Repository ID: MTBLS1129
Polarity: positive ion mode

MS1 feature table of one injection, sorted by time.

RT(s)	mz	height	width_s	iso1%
147	240.968	2.0e3	4	-
148	236.073	8.1e3	2	-
148	301.117	6.8e3	3	-
148	137.969	3.9e3	9	-
148	338.158	2.4e3	2	-
148	219.153	2.3e3	3	-
148	239.969	8.1e3	3	-
148	302.923	3.5e3	3	-
149	215.924	2.1e3	3	-
149	220.169	3.3e3	6	-
150	370.108	3.4e3	4	-
150	68.994	2.1e3	23	-
150	218.974	8.0e3	45	-
150	257.975	3.5e3	2	-
150	216.086	3.3e3	5	-
151	236.070	7.8e3	15	-
151	126.992	7.6e3	10	-
151	325.918	2.0e3	7	-
151	192.939	6.6e3	2	-
151	273.950	4.9e3	4	-
151	229.142	4.0e3	3	-
151	216.951	3.9e3	18	-
151	200.937	2.8e3	2	-
151	126.102	8.4e3	130	-
151	290.945	5.5e3	91	-
151	173.929	4.3e3	183	-
151	169.977	3.7e3	11	-
151	171.992	2.0e3	53	-
152	159.968	2.4e3	34	-
152	262.050	2.1e3	4	-
152	182.984	4.0e3	43	-
153	195.963	2.8e3	4	-
153	220.166	2.7e3	9	-
153	221.023	2.1e3	2	-
153	256.954	4.1e3	16	-
153	365.151	3.5e3	2	-
154	218.971	7.0e3	1	-
154	230.889	2.2e3	3	-
155	229.139	3.5e3	9	-
155	282.907	3.1e3	3	-
155	219.896	2.3e3	1	-
155	245.920	2.7e3	2	-
155	218.974	7.3e3	1	-
155	291.122	5.2e3	3	-
155	245.135	3.6e3	3	-
155	154.002	3.2e3	3	-
155	249.918	2.8e3	11	-
156	330.205	2.9e3	2	-
156	215.927	2.1e3	2	-
156	195.968	2.8e3	2	-
157	255.013	4.4e3	6	-
157	213.073	2.9e3	4	-
157	171.098	4.8e3	6	-
157	307.905	3.3e3	9	-
157	344.874	2.1e3	5	-
157	240.968	2.0e3	4	-
158	147.038	6.7e3	3	-
158	278.027	4.7e3	12	-
158	261.898	2.8e3	2	-
158	302.929	4.1e3	31	-
158	168.564	3.5e3	33	-
158	271.916	2.6e3	3	-
158	273.955	4.6e3	4	-
158	229.142	3.1e3	3	-
159	177.137	4.7e3	5	17
159	255.010	4.5e3	8	-
159	156.541	2.2e3	3	-
159	394.856	2.2e3	36	-
159	202.997	2.2e3	67	-
159	315.134	2.1e3	3	-
159	266.882	2.0e3	2	-
159	118.065	6.2e3	3	-
159	177.139	5.0e3	3	-
159	409.178	2.9e3	2	-
160	362.242	5.4e3	2	-
160	137.971	3.6e3	6	-
160	289.927	3.2e3	15	-
160	219.896	2.7e3	4	-
160	261.901	2.6e3	3	-
160	219.899	2.7e3	7	-
161	274.965	2.4e3	4	-
161	223.987	2.2e3	2	-
161	218.974	7.2e3	8	-
161	387.152	4.7e3	2	-
161	377.142	2.9e3	2	-
161	229.139	3.6e3	10	-
161	257.975	3.6e3	15	-
161	262.050	2.5e3	3	-
161	229.942	2.1e3	6	-
161	250.180	2.7e3	2	-
161	279.910	2.2e3	4	-
161	240.965	2.1e3	6	-
162	319.166	4.7e3	2	21
162	216.131	3.7e3	3	-
162	245.920	2.8e3	3	-
162	277.093	2.5e3	2	-
162	207.125	6.5e3	2	-
162	159.559	2.9e3	6	-
162	271.916	2.8e3	2	-
163	335.150	2.8e3	3	-
163	239.035	2.3e3	3	-
163	89.507	6.0e3	128	-
164	302.929	4.0e3	4	-
164	356.057	3.1e3	33	-
164	264.897	2.0e3	2	-
164	168.024	7.6e3	106	-
164	180.079	2.8e3	3	-
164	274.965	2.7e3	3	-
164	223.990	2.1e3	3	-
165	279.092	7.7e3	16	-
165	415.250	6.4e3	2	-
165	195.967	2.8e3	3	-
165	219.153	2.3e3	11	-
165	188.915	2.3e3	2	-
165	453.204	2.0e3	2	-
166	236.070	6.1e3	10	-
166	230.141	3.2e3	4	-
166	221.023	2.7e3	6	-
166	230.886	2.2e3	9	-
166	278.027	4.5e3	8	-
166	307.908	3.0e3	9	-
167	302.924	3.9e3	3	-
167	104.008	3.1e3	47	-
167	223.987	2.3e3	3	-
167	333.042	2.1e3	27	-
167	144.982	3.7e3	43	-
167	223.151	2.1e3	2	-
168	249.918	2.9e3	9	-
168	336.195	2.4e3	3	-
168	215.924	2.3e3	7	-
168	379.174	3.1e3	2	-
168	220.166	2.6e3	3	-
169	219.153	2.2e3	3	-
169	188.916	2.2e3	5	-
169	125.038	2.7e3	64	-
169	344.872	2.3e3	10	-
170	236.999	7.7e3	37	-
170	255.010	4.4e3	4	-
170	459.281	3.0e3	2	-
170	219.896	2.8e3	10	-
170	156.541	2.1e3	10	-
171	221.020	2.5e3	4	-
171	259.153	5.7e3	6	-
171	137.970	3.7e3	21	-
171	265.020	2.5e3	3	-
171	239.035	2.1e3	3	-
171	147.035	7.0e3	7	-
171	259.150	6.0e3	4	-
171	163.060	3.8e3	3	-
171	265.023	2.3e3	2	-
172	126.993	7.6e3	44	-
172	216.950	2.1e3	7	-
172	240.968	2.0e3	3	-
172	126.997	7.2e3	4	-
172	255.013	4.4e3	3	-
172	273.955	4.2e3	4	-
172	156.545	2.0e3	3	-
173	218.974	8.1e3	15	-
173	241.979	4.4e3	5	-
173	257.975	3.4e3	4	-
173	156.983	2.6e3	29	-
173	423.198	2.4e3	2	-
173	229.942	2.1e3	3	-
173	282.907	3.3e3	18	-
173	68.994	2.2e3	44	-
173	71.953	2.2e3	63	-
174	221.023	2.5e3	5	-
174	156.541	2.1e3	3	-
174	136.061	2.6e3	39	-
174	520.330	8.1e3	2	25
174	525.284	6.0e3	2	29
175	245.914	3.1e3	3	-
175	255.010	4.7e3	13	-
175	307.902	3.2e3	3	-
175	219.896	2.3e3	2	-
175	215.924	2.3e3	2	-
176	344.878	2.4e3	9	-
176	279.910	2.2e3	3	-
176	219.153	2.0e3	5	-
177	278.027	4.8e3	9	-
177	144.982	3.9e3	50	-
177	168.568	3.6e3	6	-
177	239.035	2.1e3	4	-
177	156.545	2.3e3	2	-
178	273.953	4.7e3	15	-
178	256.958	4.2e3	3	-
178	302.924	3.7e3	3	-
178	195.967	2.7e3	5	-
178	274.965	2.4e3	4	-
178	564.356	5.3e3	3	30
178	569.314	3.8e3	2	-
178	344.872	2.1e3	2	-
178	219.153	2.0e3	3	-
179	236.070	5.2e3	4	-
179	282.907	3.3e3	2	-
179	317.121	3.0e3	2	-
179	262.047	2.2e3	9	-
180	188.916	2.5e3	9	-
180	117.957	2.0e3	17	-
180	236.999	8.1e3	4	-
180	256.954	4.3e3	20	-
180	144.979	3.3e3	3	-
181	302.929	4.4e3	20	-
181	192.941	6.4e3	2	-
181	458.857	5.9e3	3	-
181	179.063	4.5e3	3	-
181	216.947	3.8e3	3	-
181	200.938	3.1e3	2	-
181	361.864	3.0e3	3	-
181	132.901	3.0e3	4	-
181	302.074	2.7e3	1	-
181	169.977	3.5e3	47	-
182	206.151	2.5e3	4	-
182	137.972	3.2e3	4	-
182	278.024	4.5e3	2	-
182	245.917	3.1e3	8	-
182	608.380	3.1e3	2	-
182	239.035	2.3e3	3	-
183	307.907	3.3e3	27	-
183	156.986	2.6e3	3	-
183	230.889	2.3e3	4	-
183	139.018	8.1e3	130	-
183	176.555	6.1e3	73	-
183	220.166	2.2e3	7	-
183	256.958	4.3e3	5	-
183	216.086	3.0e3	3	-
184	279.910	2.1e3	6	-
184	216.947	2.0e3	2	-
184	551.700	3.5e3	2	-
184	195.960	2.6e3	13	-
184	344.875	2.6e3	19	-
184	551.895	2.4e3	2	-
184	215.093	7.0e3	86	-
184	147.034	7.0e3	2	-
184	241.979	4.6e3	2	-
184	229.942	2.7e3	5	-
184	261.901	2.3e3	2	-
185	236.073	4.6e3	7	-
185	290.945	4.6e3	94	-
185	249.918	2.9e3	9	-
185	289.927	2.8e3	12	-
185	556.990	5.6e3	2	99
185	326.064	4.7e3	2	-
185	557.652	2.1e3	2	-
186	137.970	3.2e3	10	-
187	167.550	8.0e3	198	-
187	256.954	4.1e3	5	-
187	159.560	3.0e3	22	-
187	195.967	2.5e3	3	-
187	302.922	3.4e3	4	-
187	169.975	2.8e3	3	-
187	215.924	2.5e3	8	-
187	91.055	2.0e3	2	-
187	181.101	2.1e3	2	-
187	221.020	2.1e3	2	-
188	103.957	3.0e3	2	-
188	237.002	7.7e3	2	-
188	278.027	4.8e3	8	-
188	56.967	4.7e3	256	-
189	154.005	4.8e3	212	-
189	335.139	3.0e3	5	-
189	126.997	6.7e3	2	-
189	335.143	3.3e3	5	18
189	223.115	2.8e3	2	-
189	230.141	2.4e3	8	-
189	301.068	4.9e3	3	-
189	291.110	3.0e3	4	-
189	216.086	2.6e3	2	-
189	318.051	2.2e3	3	-
189	262.050	2.2e3	3	-
190	301.074	5.0e3	43	-
190	148.545	2.4e3	3	-
190	229.942	2.0e3	3	-
190	147.037	6.7e3	8	-
190	182.190	5.6e3	2	-
190	104.008	3.3e3	5	-
190	172.955	3.3e3	53	-
190	299.896	2.1e3	14	-
191	249.918	2.9e3	3	-
191	282.907	3.6e3	11	-
191	223.990	2.5e3	14	-
191	195.968	2.5e3	4	-
191	190.065	2.4e3	3	-
192	278.027	4.8e3	2	-
192	236.070	4.4e3	9	-
192	758.566	3.4e3	11	-
192	136.062	2.0e3	13	-
192	188.069	7.0e3	4	12
192	400.221	2.2e3	2	-
193	271.114	6.8e3	2	-
193	255.010	4.7e3	22	-
193	219.899	2.5e3	2	-
193	257.975	3.2e3	10	-
193	262.047	2.6e3	8	-
193	356.062	2.4e3	4	-
193	221.023	2.3e3	3	-
193	237.002	8.1e3	7	-
193	218.974	6.9e3	10	-
193	317.190	4.2e3	6	-
193	339.066	2.6e3	9	-
194	320.120	2.5e3	4	-
194	280.095	2.0e3	7	-
194	320.126	2.7e3	3	-
196	282.907	3.3e3	2	-
196	170.117	2.6e3	2	-
196	274.965	2.3e3	3	-
196	140.107	2.4e3	5	-
196	301.078	4.2e3	6	-
196	302.927	3.7e3	26	-
196	245.917	3.1e3	3	-
196	219.899	2.8e3	4	-
196	195.960	2.3e3	3	-
197	301.072	3.9e3	4	-
197	125.038	2.9e3	54	-
197	260.922	2.1e3	2	-
197	273.951	3.6e3	4	-
197	149.046	3.2e3	2	-
197	271.916	2.5e3	8	-
197	223.987	2.1e3	5	-
197	204.068	2.5e3	4	-
197	156.543	2.3e3	16	-
198	236.999	8.0e3	6	-
198	278.027	4.5e3	7	-
198	236.073	4.4e3	4	-
198	216.953	2.5e3	2	-
198	229.942	2.3e3	8	-
198	444.244	2.1e3	2	-
198	758.567	4.3e3	9	-
198	225.911	2.1e3	11	-
198	195.966	2.8e3	3	-
198	371.263	2.5e3	7	-
199	216.086	2.7e3	3	-
199	703.573	2.2e3	6	-
199	282.907	3.7e3	6	-
199	237.002	7.7e3	2	-
199	164.142	2.8e3	2	-
200	369.145	3.7e3	3	-
200	216.950	2.2e3	4	-
200	705.311	3.3e3	3	-
200	165.048	8.5e3	10	-
200	98.961	2.3e3	62	-
201	236.999	7.7e3	3	13
201	845.967	2.6e3	3	-
201	271.916	2.2e3	8	-
201	256.954	4.6e3	15	-
201	236.070	3.6e3	2	-
201	137.971	3.2e3	6	-
201	846.173	3.4e3	4	-
201	261.898	2.3e3	4	-
201	215.927	2.3e3	3	-
202	241.976	4.4e3	6	-
202	257.135	7.0e3	3	-
202	104.009	3.3e3	8	-
202	182.984	2.9e3	21	-
202	217.104	2.0e3	6	-
202	324.177	2.0e3	2	-
203	341.132	5.4e3	2	-
203	260.922	2.2e3	5	-
203	159.563	2.9e3	6	-
203	339.071	2.8e3	2	-
204	344.872	2.5e3	3	-
204	215.924	2.1e3	2	-
204	216.089	2.9e3	3	-
204	204.889	2.7e3	77	-
204	103.955	3.1e3	5	-
205	219.899	3.1e3	7	-
205	760.583	5.5e3	8	-
206	249.918	2.8e3	4	-
206	356.057	2.5e3	20	-
206	344.877	2.6e3	3	-
206	207.124	5.4e3	3	-
206	278.027	4.5e3	3	-
207	256.155	2.8e3	8	-
207	261.901	2.3e3	3	-
207	218.974	6.6e3	12	-
207	257.975	3.0e3	7	-
207	98.962	2.2e3	5	-
208	115.960	5.2e3	100	-
208	239.088	3.5e3	10	-
208	786.598	2.4e3	16	-
208	216.953	2.1e3	4	-
208	236.999	8.3e3	7	-
208	289.927	2.9e3	19	-
208	215.924	2.5e3	4	-
208	274.968	2.1e3	5	-
208	260.922	2.0e3	4	-
208	137.970	2.9e3	7	-
208	245.917	2.8e3	4	-
209	223.990	2.4e3	3	-
209	165.047	8.3e3	45	-
209	274.165	3.0e3	7	-
209	262.050	2.4e3	2	-
210	256.958	3.9e3	1	-
210	104.009	3.0e3	4	-
210	309.116	2.3e3	2	-
210	240.968	2.1e3	6	-
210	761.584	3.1e3	13	-
210	759.562	2.6e3	6	-
210	393.179	2.4e3	5	-
210	126.992	7.2e3	4	-
